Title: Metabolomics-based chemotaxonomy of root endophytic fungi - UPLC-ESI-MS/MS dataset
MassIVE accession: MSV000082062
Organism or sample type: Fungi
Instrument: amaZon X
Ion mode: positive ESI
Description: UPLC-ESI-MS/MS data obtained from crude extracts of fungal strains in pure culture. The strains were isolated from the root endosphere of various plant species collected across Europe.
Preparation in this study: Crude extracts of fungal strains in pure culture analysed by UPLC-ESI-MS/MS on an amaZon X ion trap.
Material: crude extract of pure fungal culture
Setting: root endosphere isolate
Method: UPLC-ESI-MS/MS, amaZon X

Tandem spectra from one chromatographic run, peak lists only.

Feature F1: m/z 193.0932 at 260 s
m/z 131.0518 (I 0.231) m/z 133.1105 (I 0.441) m/z 149.1461 (I 0.090) m/z 164.0675 (I 0.726) m/z 168.0218 (I 0.566) m/z 173.0988 (I 0.510) m/z 174.9913 (I 0.880) m/z 177.0219 (I 0.482) m/z 183.9280 (I 1.000)

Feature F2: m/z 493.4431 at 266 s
m/z 153.0375 (I 0.029) m/z 171.0083 (I 0.031) m/z 231.0417 (I 0.151) m/z 249.0474 (I 0.030) m/z 259.0655 (I 0.107) m/z 316.0012 (I 0.058) m/z 334.1218 (I 0.028) m/z 344.1008 (I 0.075) m/z 345.0675 (I 0.033) m/z 348.1606 (I 0.090) m/z 358.1206 (I 0.857) m/z 359.1173 (I 0.127) m/z 376.1093 (I 0.159) m/z 404.1029 (I 0.095) m/z 431.9848 (I 0.041) m/z 433.0551 (I 0.045) m/z 447.1963 (I 0.036) m/z 457.1281 (I 0.054) m/z 474.0324 (I 0.029) m/z 475.1860 (I 1.000) m/z 476.1636 (I 0.227) m/z 477.0889 (I 0.042)

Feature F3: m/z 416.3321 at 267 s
m/z 147.0532 (I 0.019) m/z 189.0413 (I 0.019) m/z 210.0539 (I 0.030) m/z 211.0710 (I 0.017) m/z 271.0196 (I 0.270) m/z 296.0316 (I 0.042) m/z 310.1173 (I 0.018) m/z 313.0057 (I 0.016) m/z 347.8983 (I 0.026) m/z 348.3560 (I 0.019) m/z 356.1189 (I 1.000) m/z 357.1275 (I 0.149) m/z 358.0774 (I 0.053) m/z 359.1158 (I 0.017) m/z 370.0711 (I 0.026) m/z 371.2127 (I 0.026) m/z 379.0679 (I 0.017) m/z 384.0035 (I 0.018) m/z 391.7632 (I 0.023) m/z 396.9806 (I 0.023) m/z 397.9689 (I 0.031) m/z 399.0666 (I 0.078)

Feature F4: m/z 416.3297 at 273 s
m/z 168.0044 (I 0.024) m/z 211.0256 (I 0.029) m/z 235.0813 (I 0.016) m/z 240.0808 (I 0.019) m/z 251.0807 (I 0.021) m/z 271.0471 (I 0.195) m/z 272.0068 (I 0.026) m/z 296.0900 (I 0.081) m/z 296.9922 (I 0.020) m/z 317.0793 (I 0.030) m/z 356.1118 (I 1.000) m/z 357.1081 (I 0.179) m/z 358.1544 (I 0.018) m/z 369.1668 (I 0.016) m/z 374.1124 (I 0.018) m/z 385.0919 (I 0.017) m/z 387.0570 (I 0.019) m/z 396.1472 (I 0.016) m/z 397.0501 (I 0.063) m/z 398.0841 (I 0.044) m/z 398.9008 (I 0.031) m/z 405.6688 (I 0.023)

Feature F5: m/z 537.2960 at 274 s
m/z 316.0851 (I 0.085) m/z 348.1265 (I 0.286) m/z 349.0766 (I 0.101) m/z 358.1164 (I 0.356) m/z 376.0824 (I 0.213) m/z 402.1366 (I 0.217) m/z 404.0845 (I 0.085) m/z 447.1935 (I 0.750) m/z 448.2185 (I 0.113) m/z 465.2044 (I 1.000) m/z 466.2014 (I 0.294) m/z 475.1934 (I 0.350) m/z 476.1649 (I 0.159) m/z 493.1888 (I 0.824) m/z 494.1656 (I 0.135) m/z 500.1302 (I 0.115) m/z 502.1069 (I 0.111) m/z 517.2023 (I 0.117) m/z 518.2631 (I 0.222) m/z 519.1970 (I 0.287) m/z 520.2014 (I 0.156) m/z 521.1813 (I 0.376)

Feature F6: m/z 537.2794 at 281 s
m/z 231.0610 (I 0.167) m/z 259.0474 (I 0.075) m/z 348.1393 (I 0.174) m/z 358.0796 (I 0.367) m/z 359.1480 (I 0.072) m/z 366.1256 (I 0.094) m/z 376.1358 (I 0.102) m/z 402.0699 (I 0.263) m/z 447.2270 (I 0.421) m/z 448.2437 (I 0.099) m/z 465.2296 (I 0.713) m/z 466.1612 (I 0.175) m/z 475.2004 (I 0.293) m/z 476.2100 (I 0.072) m/z 493.1773 (I 1.000) m/z 494.2276 (I 0.198) m/z 502.1062 (I 0.098) m/z 517.1764 (I 0.200) m/z 518.1151 (I 0.230) m/z 519.1932 (I 0.345) m/z 520.1332 (I 0.196) m/z 521.1470 (I 0.059)

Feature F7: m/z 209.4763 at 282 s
m/z 108.9021 (I 0.077) m/z 119.0215 (I 0.084) m/z 123.0705 (I 0.223) m/z 133.1129 (I 0.154) m/z 149.1075 (I 0.133) m/z 151.0160 (I 0.107) m/z 159.0049 (I 0.083) m/z 163.0377 (I 0.378) m/z 165.0300 (I 0.246) m/z 167.0489 (I 0.105) m/z 171.0844 (I 0.077) m/z 181.1067 (I 0.239) m/z 189.0160 (I 0.112) m/z 191.0147 (I 1.000) m/z 192.9773 (I 0.246) m/z 206.1471 (I 0.097)

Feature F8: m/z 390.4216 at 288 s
m/z 221.9979 (I 0.023) m/z 239.9722 (I 0.063) m/z 240.9942 (I 0.038) m/z 242.0524 (I 0.027) m/z 244.1344 (I 0.015) m/z 292.0469 (I 0.070) m/z 293.9159 (I 0.018) m/z 328.0223 (I 0.019) m/z 334.2007 (I 0.035) m/z 344.0708 (I 0.028) m/z 346.1003 (I 0.055) m/z 347.0984 (I 1.000) m/z 348.1059 (I 0.249) m/z 349.0814 (I 0.030) m/z 360.1683 (I 0.016) m/z 362.1154 (I 0.952) m/z 363.0926 (I 0.230) m/z 364.1021 (I 0.016) m/z 372.0628 (I 0.033) m/z 373.0892 (I 0.050) m/z 375.0951 (I 0.165) m/z 376.0285 (I 0.056)

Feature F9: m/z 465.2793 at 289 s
m/z 152.9752 (I 0.039) m/z 171.1004 (I 0.077) m/z 199.1254 (I 0.059) m/z 214.0223 (I 0.023) m/z 217.0841 (I 0.060) m/z 231.0051 (I 0.053) m/z 241.0533 (I 0.032) m/z 310.1198 (I 0.023) m/z 331.1998 (I 0.024) m/z 348.0558 (I 0.079) m/z 376.1017 (I 0.025) m/z 417.2109 (I 0.024) m/z 423.0181 (I 0.068) m/z 429.1782 (I 0.742) m/z 430.1359 (I 0.210) m/z 436.0777 (I 0.040) m/z 438.0387 (I 0.024) m/z 446.1112 (I 0.093) m/z 447.1921 (I 1.000) m/z 448.1974 (I 0.293) m/z 449.0091 (I 0.034) m/z 457.6646 (I 0.024)

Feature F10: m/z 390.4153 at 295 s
m/z 239.9639 (I 0.095) m/z 292.0358 (I 0.073) m/z 299.0204 (I 0.053) m/z 317.0993 (I 0.051) m/z 329.9144 (I 0.061) m/z 331.0826 (I 0.048) m/z 344.0331 (I 0.093) m/z 346.0576 (I 0.085) m/z 347.0918 (I 0.720) m/z 348.0186 (I 0.191) m/z 360.0565 (I 0.069) m/z 361.0448 (I 0.069) m/z 362.0850 (I 1.000) m/z 363.0935 (I 0.242) m/z 370.0089 (I 0.052) m/z 371.1055 (I 0.189) m/z 372.1013 (I 0.270) m/z 373.1512 (I 0.167) m/z 374.1452 (I 0.089) m/z 374.9993 (I 0.074) m/z 376.0322 (I 0.047) m/z 388.9007 (I 0.047)

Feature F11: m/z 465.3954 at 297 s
m/z 171.1127 (I 0.029) m/z 172.0834 (I 0.031) m/z 199.1230 (I 0.038) m/z 211.0697 (I 0.042) m/z 231.0464 (I 0.072) m/z 331.0809 (I 0.088) m/z 348.0308 (I 0.040) m/z 376.1032 (I 0.046) m/z 387.1398 (I 0.034) m/z 404.0746 (I 0.053) m/z 420.0338 (I 0.029) m/z 423.0582 (I 0.034) m/z 428.2006 (I 0.028) m/z 429.1885 (I 0.562) m/z 430.1357 (I 0.135) m/z 444.7250 (I 0.028) m/z 445.1199 (I 0.040) m/z 446.1420 (I 0.219) m/z 447.2146 (I 1.000) m/z 448.1956 (I 0.291) m/z 449.1778 (I 0.043) m/z 454.5211 (I 0.028)

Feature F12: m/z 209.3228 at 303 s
m/z 105.0108 (I 0.189) m/z 109.0227 (I 0.125) m/z 123.1227 (I 0.127) m/z 133.0591 (I 0.300) m/z 136.8656 (I 0.210) m/z 147.1017 (I 0.064) m/z 149.0356 (I 0.239) m/z 151.1243 (I 0.371) m/z 153.0678 (I 0.218) m/z 161.1436 (I 0.152) m/z 163.1068 (I 0.382) m/z 165.2100 (I 0.108) m/z 166.0844 (I 0.053) m/z 167.1114 (I 0.172) m/z 172.9907 (I 0.066) m/z 176.9540 (I 0.194) m/z 181.0847 (I 0.209) m/z 189.0589 (I 0.446) m/z 190.0815 (I 0.100) m/z 191.0352 (I 1.000) m/z 192.7986 (I 0.110) m/z 192.9404 (I 0.057)
